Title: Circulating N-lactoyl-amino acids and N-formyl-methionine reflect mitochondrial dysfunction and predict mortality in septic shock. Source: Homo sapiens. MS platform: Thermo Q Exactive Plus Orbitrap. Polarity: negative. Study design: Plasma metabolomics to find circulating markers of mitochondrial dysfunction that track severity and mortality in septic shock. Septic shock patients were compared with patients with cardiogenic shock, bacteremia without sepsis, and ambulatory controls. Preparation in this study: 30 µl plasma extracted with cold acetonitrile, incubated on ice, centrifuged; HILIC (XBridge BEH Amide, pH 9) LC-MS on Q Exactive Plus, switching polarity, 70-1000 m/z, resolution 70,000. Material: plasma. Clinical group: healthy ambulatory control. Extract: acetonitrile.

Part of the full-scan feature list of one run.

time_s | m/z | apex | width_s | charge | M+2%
380 | 621.037 | 1.8e5 | 6 | - | -
380 | 293.176 | 1.8e5 | 6 | - | -
380 | 539.033 | 1.7e5 | 6 | 1 | -
380 | 131.035 | 1.6e5 | 9 | - | -
380 | 201.025 | 1.4e5 | 5 | - | -
380 | 78.265 | 1.4e5 | 5 | - | -
380 | 160.061 | 1.3e5 | 5 | - | -
380 | 71.014 | 1.3e5 | 47 | - | -
380 | 227.005 | 1.3e5 | 6 | - | -
380 | 86.025 | 1.2e5 | 23 | - | -
380 | 523.002 | 1.1e5 | 5 | - | -
380 | 357.029 | 1.0e5 | 6 | - | -
380 | 152.046 | 9.7e4 | 6 | - | -
380 | 99.010 | 9.1e4 | 9 | - | -
380 | 122.025 | 8.7e4 | 8 | - | -
380 | 197.093 | 8.0e4 | 9 | - | -
380 | 253.032 | 7.5e4 | 8 | - | -
380 | 96.970 | 7.2e4 | 14 | - | -
380 | 102.056 | 6.5e4 | 6 | - | -
381 | 147.030 | 2.7e5 | 16 | - | -
381 | 431.023 | 2.1e5 | 5 | - | -
381 | 351.009 | 2.1e5 | 5 | - | -
381 | 96.009 | 1.6e5 | 25 | - | -
381 | 247.094 | 1.2e5 | 6 | - | -
381 | 196.983 | 5.8e4 | 17 | - | -
381 | 178.072 | 5.8e4 | 10 | - | -
381 | 727.001 | 5.3e4 | 8 | - | -
381 | 710.969 | 4.6e4 | 7 | - | -
381 | 106.059 | 4.5e4 | 22 | - | -
381 | 130.023 | 4.2e4 | 6 | - | -
381 | 244.113 | 3.1e4 | 18 | - | -
382 | 141.072 | 4.5e5 | 5 | - | -
382 | 99.003 | 5.3e4 | 16 | - | -
382 | 199.170 | 5.1e4 | 21 | - | -
382 | 156.998 | 5.0e4 | 19 | - | -
382 | 242.985 | 4.3e4 | 18 | - | -
382 | 110.025 | 4.3e4 | 11 | - | -
382 | 171.139 | 4.0e4 | 18 | - | -
382 | 539.973 | 3.8e4 | 8 | - | -
383 | 164.978 | 2.9e5 | 14 | - | -
